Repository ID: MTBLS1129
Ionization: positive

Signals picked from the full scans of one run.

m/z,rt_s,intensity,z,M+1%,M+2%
324.048,35,5.2e3,-,-,-
283.034,35,3.1e3,-,-,-
346.037,36,6.2e3,-,-,-
179.048,36,5.0e3,-,-,-
258.946,36,4.3e3,-,-,-
401.065,36,3.9e3,-,-,-
328.532,36,2.8e3,-,-,-
223.965,36,2.7e3,-,-,-
110.035,36,2.3e4,-,-,-
205.021,36,2.0e4,1,19,14
193.003,36,1.8e4,-,-,-
357.037,36,1.7e4,-,-,-
409.001,36,1.2e4,1,13,-
311.031,36,9.5e3,1,15,-
120.019,36,6.1e3,-,-,-
288.027,36,4.0e3,-,-,-
216.020,36,3.5e3,-,-,-
291.995,36,3.3e3,-,-,-
341.059,36,3.1e3,1,36,-
394.984,36,2.8e3,-,-,-
256.994,36,2.7e3,-,-,-
272.967,36,2.0e4,-,-,-
237.989,36,1.6e4,-,-,-
374.025,36,1.4e4,1,18,-
117.519,36,9.2e3,-,-,-
295.064,36,8.9e3,-,-,-
156.019,36,7.6e3,2,14,-
108.514,36,6.5e3,-,-,-
239.006,36,5.5e3,-,-,-
94.040,36,3.1e3,-,-,-
88.001,36,3.1e3,-,-,-
290.973,36,3.1e3,-,-,-
126.524,36,2.7e3,-,-,-
279.092,38,4.8e3,-,-,-
203.222,38,3.1e3,-,-,-
166.072,38,3.2e3,-,-,-
229.152,39,8.7e3,1,16,-
290.019,39,4.1e3,-,-,-
276.984,39,3.7e3,-,-,-
136.508,39,3.0e3,-,-,-
328.958,39,2.8e3,-,-,-
112.978,40,3.3e3,-,-,-
282.119,40,1.2e4,1,13,-
405.208,40,7.8e3,1,17,-
150.077,40,3.9e3,-,-,-
208.063,41,7.4e3,-,-,-
278.020,41,5.2e3,-,-,-
296.032,41,3.2e3,-,-,-
237.995,41,3.1e3,-,-,-
320.944,41,2.7e3,-,-,-
136.014,41,2.3e4,-,-,-
130.050,41,1.3e4,-,-,-
334.113,41,7.9e3,1,13,-
232.013,41,7.2e3,-,-,-
390.072,41,6.0e3,-,-,-
241.156,41,5.4e3,1,20,-
250.025,41,5.3e3,-,-,-
290.135,41,5.0e3,-,-,-
125.517,41,4.1e3,-,-,-
158.155,41,4.1e3,-,-,-
172.014,41,3.1e3,-,-,-
343.022,41,2.8e3,-,-,-
316.104,42,8.0e3,1,15,-
255.006,42,6.5e3,-,-,-
374.106,42,5.0e3,1,16,-
273.041,42,3.9e3,-,-,-
195.540,42,3.1e3,-,-,-
218.980,45,4.8e3,-,-,-
165.047,45,5.2e3,-,-,-
182.986,45,3.4e3,-,-,-
184.002,45,3.2e3,-,-,-
128.951,45,1.7e4,-,-,-
279.096,46,5.0e3,-,-,-
226.108,46,3.6e3,-,-,-
203.034,46,4.8e3,-,-,-
257.979,47,3.3e3,-,-,-
162.007,47,2.8e3,-,-,-
118.123,47,5.1e3,-,-,-
112.007,47,3.7e3,-,-,-
206.048,48,1.4e4,1,7,-
257.975,48,3.3e3,-,-,-
181.025,49,6.2e3,-,-,-
346.019,50,9.3e3,-,-,-
330.035,50,8.5e3,1,20,-
364.067,50,5.1e3,-,-,-
213.513,50,3.6e3,-,-,-
388.067,50,3.0e3,-,-,-
203.008,50,1.1e4,-,-,-
192.008,50,7.5e3,-,-,-
210.019,50,7.0e3,-,-,-
412.981,50,5.0e3,-,-,-
313.051,50,1.4e4,1,21,17
347.039,50,7.6e3,-,-,-
196.987,50,6.7e3,-,-,-
405.058,50,5.0e3,2,26,-
573.103,50,3.3e3,1,28,-
399.004,50,2.8e3,-,-,-
171.535,51,2.2e4,2,13,-
264.051,51,1.1e4,2,21,-
380.997,51,6.7e3,1,15,-
573.095,51,3.7e3,1,26,-
162.529,51,1.5e4,2,15,-
283.024,51,8.0e3,-,-,-
258.097,51,5.1e3,-,-,-
180.540,51,4.6e3,-,-,-
213.510,51,3.6e3,-,-,-
133.050,51,2.7e3,-,-,-
464.095,51,4.2e3,1,23,-
95.049,52,1.6e4,-,-,-
121.064,52,4.4e3,-,-,-
91.054,52,1.3e4,1,7,-
317.997,52,3.9e3,-,-,-
220.026,52,3.2e3,-,-,-
266.033,52,1.6e4,-,-,-
218.151,53,5.7e3,-,-,-
189.522,54,4.7e3,-,-,-
304.065,54,2.8e3,-,-,-
344.058,55,7.3e3,-,-,-
322.076,55,7.0e3,-,-,-
240.975,55,4.9e3,-,-,-
247.051,55,4.9e3,-,-,-
180.517,55,4.8e3,-,-,-
202.039,55,3.8e3,-,-,-
236.073,55,1.8e4,-,-,-
173.030,55,8.2e3,-,-,-
272.960,55,6.9e3,-,-,-
205.996,55,3.8e3,-,-,-
204.980,55,2.8e3,-,-,-
216.053,55,8.8e3,-,-,-
279.096,55,6.0e3,-,-,-
360.027,55,5.9e3,-,-,-
331.003,55,2.8e3,-,-,-
132.102,56,1.1e4,1,9,-
86.096,56,9.8e3,1,7,-
126.990,57,3.0e3,-,-,-
241.979,57,2.9e3,-,-,-
145.002,57,2.9e3,-,-,-
167.549,57,2.8e3,-,-,-
220.023,58,3.6e3,-,-,-
126.994,58,2.9e3,-,-,-
257.979,58,4.3e3,-,-,-
130.031,58,3.5e3,-,-,-
236.999,58,3.4e3,-,-,-
255.010,58,2.9e3,-,-,-
182.988,59,3.0e3,-,-,-
177.039,59,2.9e3,-,-,-
231.910,59,3.1e3,-,-,-
275.090,60,4.0e3,-,-,-
301.144,60,5.8e3,1,14,-
234.065,60,5.7e3,-,-,-
300.006,60,5.2e3,-,-,-
233.046,60,4.9e3,-,-,-
319.153,60,4.7e3,-,-,-
232.029,60,3.1e3,-,-,-
86.096,61,1.9e4,1,5,-
347.150,61,5.7e3,-,-,-
200.077,61,4.3e3,-,-,-
399.115,61,3.9e3,-,-,-
432.239,61,3.6e3,-,-,-
470.183,61,3.1e3,1,25,-
275.094,61,4.5e3,-,-,-
88.953,61,2.2e4,-,-,-
198.941,61,1.4e4,-,-,-
77.039,61,1.4e4,-,-,-
318.881,61,1.2e4,-,-,-
194.154,61,1.1e4,1,7,-
88.022,61,1.1e4,-,-,-
220.875,61,7.8e3,-,-,-
231.907,61,6.6e3,-,-,-
259.992,61,6.4e3,-,-,-
428.002,61,3.2e3,-,-,-
199.188,61,3.0e3,-,-,-
385.129,62,5.8e3,-,-,-
635.136,62,3.1e3,1,34,26
170.067,62,3.0e3,2,21,-
651.105,63,6.1e3,-,-,-
298.570,63,4.4e3,1,16,-
334.044,63,2.9e3,2,28,-
345.030,63,2.0e4,2,25,-
318.069,63,6.9e3,2,38,-
337.042,63,5.6e3,2,42,-
130.050,63,4.9e3,-,-,-
538.126,63,3.0e3,1,26,-
484.117,63,1.5e4,1,17,10
355.073,63,4.6e3,-,-,-
217.707,63,3.2e3,-,-,-
220.026,63,3.8e3,-,-,-
353.018,63,2.8e3,2,31,-
241.156,64,2.8e3,-,-,-
195.966,64,4.8e3,-,-,-
357.077,64,3.0e3,-,-,-
272.936,65,3.4e3,-,-,-
236.073,65,2.1e4,-,-,-
189.007,66,7.0e3,-,-,-
218.977,66,3.9e3,-,-,-
139.988,66,4.5e3,-,-,-
220.023,67,4.4e3,-,-,-
130.967,68,1.2e4,-,-,-
241.979,68,2.8e3,-,-,-
255.010,68,2.8e3,-,-,-
